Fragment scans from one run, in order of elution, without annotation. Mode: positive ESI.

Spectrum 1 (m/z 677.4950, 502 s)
677.493:100 184.076:21 185.077:2 675.464:1 200.954:1 156.084:1 215.087:1 184.020:1 171.066:1 538.537:1 301.141:1 184.889:1 226.882:1 227.132:1 338.335:1 675.387:1 171.010:1 660.587:1 218.077:1 517.362:1 220.952:1 98.980:1

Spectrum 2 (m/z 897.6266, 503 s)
897.626:100 226.951:4 503.371:4 184.076:3 413.257:2 289.247:1 135.004:1 216.932:1 184.889:1 837.420:1 420.882:1 895.726:1 507.430:1 195.060:1 301.138:1 495.245:1 408.172:1 502.411:1 765.485:1 305.945:1 504.361:1 547.109:1 511.958:1 508.985:1

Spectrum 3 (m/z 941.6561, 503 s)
941.658:100 200.954:6 809.568:6 305.962:6 146.982:5 326.910:5 810.580:5 158.971:5 413.278:4 357.132:4 163.047:4 184.078:4 467.297:4 737.499:4 342.778:3 501.392:3 102.096:3 306.992:3 550.428:3 370.350:3 667.782:3

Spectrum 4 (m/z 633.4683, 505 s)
633.469:100 226.956:1 292.976:1 232.092:1 158.966:1 631.440:1 171.061:1 507.327:1 259.111:1 630.575:1 264.273:1 243.127:1 155.070:1 381.188:1

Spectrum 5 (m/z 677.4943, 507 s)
677.495:100 184.075:4 171.066:1 200.954:1 199.092:1 127.040:1 188.061:1

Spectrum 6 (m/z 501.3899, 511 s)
501.387:100 184.888:11 158.964:5 375.245:4 252.882:4 226.950:3 249.113:3 175.021:3 376.263:2 499.355:2 442.331:2 462.213:2 443.295:2 253.871:1 110.077:1

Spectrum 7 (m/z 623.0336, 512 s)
540.003:100 623.036:92 475.996:34 477.990:33 558.021:30 455.990:22 393.966:20 413.972:20 541.006:18 415.964:16 287.949:11 331.962:9 351.949:9 331.942:9 457.977:8 269.942:8 289.934:8 329.960:7 373.968:6 226.952:6 479.000:6 391.967:6 204.976:6 125.992:6 477.908:5 353.955:5 395.973:5 333.943:5

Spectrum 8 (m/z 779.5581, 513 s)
184.073:100 779.567:98 146.986:18 596.538:13 441.302:10 185.076:8 597.544:8 226.956:7 413.267:6 442.287:6 200.956:5 216.929:4 652.481:4 720.539:4 285.042:4 596.485:4 385.270:4 200.938:4 443.263:3 720.480:3 777.569:3 158.967:3 577.501:3 577.529:3 168.076:3 302.856:3 406.250:3 721.511:3

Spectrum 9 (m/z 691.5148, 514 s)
184.074:100 691.507:66 185.077:8 158.967:3 216.926:3 226.943:3 218.922:3 552.535:2

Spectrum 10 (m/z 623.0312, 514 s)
623.033:100 540.007:93 477.989:41 558.008:32 475.997:30 455.992:27 393.966:24 540.991:16 351.959:14 413.979:13 331.958:12 415.979:10 274.936:8 353.956:8 457.981:8 415.926:7 416.970:7 158.966:7 329.949:7 352.952:6 395.967:6 475.897:6 416.943:6 309.957:6 290.927:6 289.948:5 476.991:5 559.025:5

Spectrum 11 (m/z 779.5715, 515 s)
779.561:100 184.072:57 146.985:18 441.281:10 597.537:7 200.950:7 596.524:6 720.542:5 226.960:4 443.313:4 389.325:4 442.282:4 721.518:4 185.074:3 219.171:3 211.016:3 599.499:3 598.563:3 234.920:3 777.559:3 270.975:3 442.872:2 777.444:2 501.377:2 390.328:2 443.283:2 526.306:2 518.837:2

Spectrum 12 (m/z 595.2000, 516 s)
595.204:100 457.323:31 592.445:16 340.337:10 283.256:8 252.853:8 209.089:7 411.388:7 184.897:7 312.320:7 320.866:7 400.332:6 313.336:6 495.439:6 378.423:6 184.075:6 539.159:5 311.296:5 365.389:5 593.401:5 541.822:5 215.077:4 524.487:4 412.047:4 200.953:4 350.378:4

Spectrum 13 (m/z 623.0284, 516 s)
540.008:100 623.034:84 477.990:40 558.019:27 475.996:26 413.975:23 331.953:18 541.003:15 455.990:14 415.966:14 393.972:13 457.992:11 289.942:9 353.946:9 373.970:9 269.937:8 455.956:8 291.933:7 352.945:7 333.940:7 354.940:6 620.457:6 495.998:6 619.461:6 371.972:6 478.985:6 457.318:5 621.469:5

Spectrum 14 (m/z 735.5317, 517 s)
735.538:100 184.073:20 455.313:4 301.136:4 158.962:3 733.516:2 200.951:2 336.931:2 473.268:2 218.920:2 457.356:2 302.144:2 732.556:2 221.137:2 471.368:2 597.457:1 226.941:1 127.037:1 250.885:1 231.092:1 184.895:1 601.354:1 378.815:1 502.393:1

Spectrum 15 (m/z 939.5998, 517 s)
939.596:100 226.947:3 305.979:3 937.599:3 200.951:3 184.074:2 415.176:2 867.609:2 937.566:2 362.900:2 457.280:2 666.869:2 723.545:1 769.589:1 176.064:1 242.846:1 308.021:1 365.117:1 158.072:1 662.406:1 172.101:1 408.225:1 174.958:1 267.163:1 441.304:1 158.995:1 282.144:1 341.307:1

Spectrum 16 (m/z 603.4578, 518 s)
603.460:100 601.478:4 601.436:3 601.865:3 284.827:3 188.046:3 215.086:2 600.499:2 200.956:2 127.038:2 135.000:2 601.371:2 600.548:2 225.076:2 226.926:2 601.592:2 245.109:2 463.295:2 487.327:1 471.325:1 600.603:1 341.293:1 493.280:1 271.150:1 403.360:1 416.245:1

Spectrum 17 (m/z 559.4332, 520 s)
559.433:100 226.957:5 184.890:4 557.457:3 556.574:3 216.919:3 199.051:3 557.406:3 242.833:2 200.947:2 419.267:2 127.041:2 305.133:2 188.066:2 524.420:2 493.223:2 162.920:2 364.152:2

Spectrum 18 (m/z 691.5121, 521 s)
184.075:100 691.515:97 226.952:11 185.079:7 216.927:5 420.769:3 158.967:3 689.444:3 352.915:3 184.884:2

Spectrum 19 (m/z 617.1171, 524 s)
617.122:100 615.473:12 200.952:9 615.421:7 301.062:7 614.443:6 614.587:5 477.997:5 158.962:5 302.059:4 226.943:4 358.054:4 359.218:4 615.547:4 216.915:3 502.313:3 388.779:3 177.000:3 390.192:3 229.176:3 252.966:3 176.064:3 577.340:3 219.052:3 241.108:3 303.012:3 249.172:3 495.932:3

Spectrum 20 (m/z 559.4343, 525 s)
559.440:100 158.967:15 557.396:14 216.921:11 184.897:9 200.957:8 218.927:8 556.355:6 557.456:6 242.841:5 557.497:5 221.116:5 226.944:5 226.963:5 374.002:4 289.889:4

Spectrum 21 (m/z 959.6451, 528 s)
959.641:100 226.949:14 200.953:5 149.021:5 134.991:4 503.402:4 957.651:4 272.957:4 471.346:4 336.915:4 164.973:4 473.047:3 441.272:3 139.088:3 216.923:3

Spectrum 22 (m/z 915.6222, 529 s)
915.622:100 469.324:95 470.333:33 336.929:11 226.947:10 471.339:8 200.950:8 216.923:7 329.169:6 913.654:6 469.191:6 912.641:6 471.297:4 184.069:4 290.276:3 583.232:3 646.090:3 134.998:3 507.145:3 233.111:3 176.070:3 469.116:3 727.824:3 422.866:3 470.250:3 534.852:3 904.701:3 913.598:3

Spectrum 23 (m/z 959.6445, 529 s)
959.647:100 216.926:9 226.942:7 417.360:7 216.104:7 328.884:6 362.926:6 652.612:6 158.936:5 695.479:5 631.469:5 252.876:5 755.492:5 231.105:5 369.347:5 201.152:5 152.089:5 427.363:5

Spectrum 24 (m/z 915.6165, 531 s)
915.618:100 469.327:36 226.950:15 470.330:12 158.966:10 200.955:10 320.862:8 184.078:7 378.929:7 554.387:5 336.931:5 913.642:5 720.532:5 912.573:5 471.337:5 216.909:5 305.981:5 469.259:4 466.413:4 553.377:4 647.453:4 411.741:4 245.146:4 184.059:4 170.952:4 912.617:4 846.639:3 234.909:3

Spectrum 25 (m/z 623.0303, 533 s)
623.027:100 540.005:90 477.986:46 475.988:32 558.012:30 455.980:26 331.950:21 553.384:20 393.966:20 313.168:17 541.022:14 457.987:13 216.924:11 226.949:11 413.972:11 333.953:11 291.933:11 309.962:9 312.288:9 373.961:9 158.962:8 314.185:8 415.967:8 352.937:8 204.969:8 289.941:8 540.979:8 307.954:7

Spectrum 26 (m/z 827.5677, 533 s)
827.559:100 184.073:28 226.952:17 313.182:6 554.386:5 553.382:5 158.969:4 184.894:4 216.922:4 365.125:4 352.895:4 362.902:3 769.508:3 352.794:3 825.475:3 352.855:2 825.656:2 102.092:2 825.734:2 689.518:2 269.989:2 522.286:2 535.394:2 487.371:2 175.032:2 402.830:2 771.459:2 660.464:2

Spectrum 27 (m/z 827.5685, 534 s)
827.563:100 184.075:38 226.951:14 216.924:12 158.966:10 553.395:6 553.360:6 431.388:5 184.892:5 485.327:5 119.089:4 352.912:4 352.806:4 146.992:4 218.924:4 769.484:4 181.096:3 162.051:3 314.174:3 177.109:3 381.301:3 336.283:3 386.892:3 647.511:3 239.133:3 286.819:3 421.775:3 422.863:3

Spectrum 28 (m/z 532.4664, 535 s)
532.465:100 158.964:11 530.427:11 200.954:10 529.436:10 135.008:10 226.956:10 192.920:6 514.427:5 465.229:5 200.920:5 105.002:4 529.356:4 530.468:4 329.991:4 413.809:4 497.372:4

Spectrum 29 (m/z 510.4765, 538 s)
236.240:100 264.269:50 237.241:39 508.577:22 265.263:17 208.200:16 255.246:11 252.263:10 508.337:10 254.256:10 264.225:9 469.318:9 256.259:8 282.271:7 135.003:7 507.481:7 508.519:6 224.237:6 507.313:6 196.101:6 283.272:6 254.208:6 426.802:5 313.179:5 121.108:5 347.791:5 96.081:5 238.231:5

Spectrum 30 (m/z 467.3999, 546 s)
467.403:100 465.388:6 465.243:4 184.883:4 135.005:3 262.213:3 287.186:3 212.012:3 207.037:3

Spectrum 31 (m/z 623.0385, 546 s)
540.000:100 623.034:73 477.993:46 226.951:32 393.970:25 558.008:20 455.994:18 415.972:16 476.005:15 158.971:14 475.979:14 216.925:14 621.472:14 289.941:13 351.960:11 331.963:11 413.970:10 621.411:10 456.983:10 333.929:10 204.979:9 309.953:8 353.958:8 312.959:8 268.985:8 477.921:8 287.945:8 499.358:7

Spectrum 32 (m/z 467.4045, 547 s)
467.407:100 135.005:18 184.894:8 200.946:6 109.104:4 465.376:4 465.411:4

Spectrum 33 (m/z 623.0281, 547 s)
540.002:100 623.029:81 477.986:40 393.969:35 216.924:35 558.010:33 351.962:26 455.991:25 475.983:25 226.953:21 331.948:19 158.968:18 413.980:18 353.962:15 289.946:15 540.992:15 125.991:13 291.942:12 349.967:12 371.978:11 621.429:11 415.983:11 415.938:10 333.958:10 247.922:9 340.358:9 539.905:9 349.931:9

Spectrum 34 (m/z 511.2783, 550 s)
142.939:100 283.261:20 184.888:15 256.264:14 508.563:9 509.409:8 469.381:8 469.324:6 330.190:5 142.863:5 161.137:5 242.851:5 229.040:5 396.379:5 509.571:5 151.139:5

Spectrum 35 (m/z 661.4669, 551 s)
659.517:100 661.465:51 225.076:33 658.489:16 549.333:13 351.249:9 321.252:9 659.363:8 489.315:7 377.135:7 207.070:6 226.068:6 377.265:6 407.255:6 321.223:6 407.290:5 226.934:5 197.079:5 232.904:5 162.006:5 592.517:5 207.041:5 377.229:5 592.475:5 164.926:4 377.197:4 546.381:4 337.275:4

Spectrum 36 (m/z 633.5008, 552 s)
633.496:100 631.490:63 226.947:24 321.237:21 630.483:12 350.233:11 158.964:10 293.203:8 319.200:8 377.262:7 250.260:7 313.268:7 322.237:6 337.279:6 571.460:6 571.336:6 499.341:6 571.409:6 349.248:6 359.203:5 487.345:5 267.158:5

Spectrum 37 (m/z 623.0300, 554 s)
540.008:100 623.036:71 477.992:30 557.998:29 455.990:20 415.951:19 331.956:14 621.506:14 413.981:13 475.986:13 393.968:12 164.925:11 226.945:11 457.993:10 621.441:10 216.918:9 371.958:9 435.991:8 245.937:8 287.945:8 620.450:7 351.963:7 478.948:7 125.994:7 239.119:7 352.964:7 254.922:6 292.954:6

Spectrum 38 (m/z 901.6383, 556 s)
901.643:100 226.952:35 200.953:12 226.922:10 158.970:9 334.995:8 362.933:8 899.778:8 216.932:8 499.374:7 106.092:7 601.525:7 430.841:6 445.352:6 599.316:6 164.920:6 899.686:6 597.499:5 328.924:5 348.785:5 491.860:5

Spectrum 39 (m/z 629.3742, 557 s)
629.373:100 627.460:16 200.948:13 627.523:13 626.512:9 226.953:7 497.302:7 290.910:6 216.930:6 319.232:6 193.119:6 106.955:5 184.897:5 264.269:5 301.139:5

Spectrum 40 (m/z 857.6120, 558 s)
855.206:100 857.614:39 216.923:6 226.942:4 200.954:3 352.901:2 447.834:2 633.423:2

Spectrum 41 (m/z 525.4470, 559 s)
525.445:100 523.445:13 522.592:6 184.890:5 523.595:4 95.090:4 222.977:3 299.366:3 523.373:3 385.181:3 523.153:3

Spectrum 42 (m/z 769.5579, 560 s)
769.564:100 226.953:40 184.074:17 158.964:16 560.506:5 767.529:5 767.615:4 635.434:4 362.932:4 560.456:4 185.076:4 158.941:3 299.211:3 294.944:3 227.954:3 561.517:3 766.659:3 232.910:3 236.898:3 499.363:3 592.549:3 497.267:3 703.410:3 269.257:2 763.824:2 186.081:2

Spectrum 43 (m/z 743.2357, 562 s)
743.236:100 560.486:11 741.492:9 226.949:7 687.202:6 184.074:6 184.882:6 687.159:5 200.964:5 561.511:5 270.974:5 132.991:4 205.031:4 365.249:4 477.282:4 517.459:4

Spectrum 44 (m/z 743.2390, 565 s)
743.233:100 200.956:29 226.950:10 336.924:8 184.076:8 206.897:7 245.083:7 739.555:6 740.594:6 741.654:5 741.496:5 218.900:5 208.897:5 270.980:5 521.148:5 336.789:5 666.526:5 513.354:4

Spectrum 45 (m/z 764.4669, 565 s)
158.966:100 226.955:59 560.492:24 184.067:20 561.496:17 200.956:11 761.591:10 761.463:8 160.976:7 243.023:7 173.096:6 379.918:6 294.945:5 631.507:5 270.975:5 296.196:5 151.075:5 546.424:5

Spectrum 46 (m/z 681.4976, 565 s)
226.954:100 264.267:55 135.005:47 679.513:38 298.196:36 560.485:35 134.992:34 270.971:34 272.968:33 274.867:32 106.957:31 191.107:31 298.952:31 466.256:30 678.448:29 678.493:29 110.034:29 286.061:28 408.991:28 255.119:28

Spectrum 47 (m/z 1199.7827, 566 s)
1199.773:100 1197.754:10 226.955:5 1197.677:4 565.350:2 219.172:2 619.293:2 200.955:2 541.364:2 859.494:2 247.137:2

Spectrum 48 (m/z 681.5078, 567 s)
681.508:100 679.512:6 678.486:4 226.941:4 135.006:4 352.819:3 216.917:3 393.296:3 549.444:3 142.945:3 223.068:3 283.259:3 463.382:3 679.476:3 334.204:3

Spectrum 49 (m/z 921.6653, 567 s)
921.662:100 919.636:7 216.908:5 355.083:5 918.206:5 301.001:4 352.763:4 158.975:4 657.513:4

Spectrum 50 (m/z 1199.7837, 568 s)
1199.784:100 1197.727:5 226.956:3 692.826:2 420.868:2 216.925:2 731.297:2

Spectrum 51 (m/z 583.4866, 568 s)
583.487:100 581.468:2 513.404:1 226.959:1 268.949:1 158.951:1 328.167:1 236.934:1 366.290:1 552.400:1 170.984:1 151.146:1 244.971:1

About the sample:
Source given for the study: animalia
Mass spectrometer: maXis
Preparation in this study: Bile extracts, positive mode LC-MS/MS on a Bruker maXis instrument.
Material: bile
Method: positive mode LC-MS/MS, maXis
Project: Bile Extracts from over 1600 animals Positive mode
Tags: Bile Acids, Animals, Bile Salts
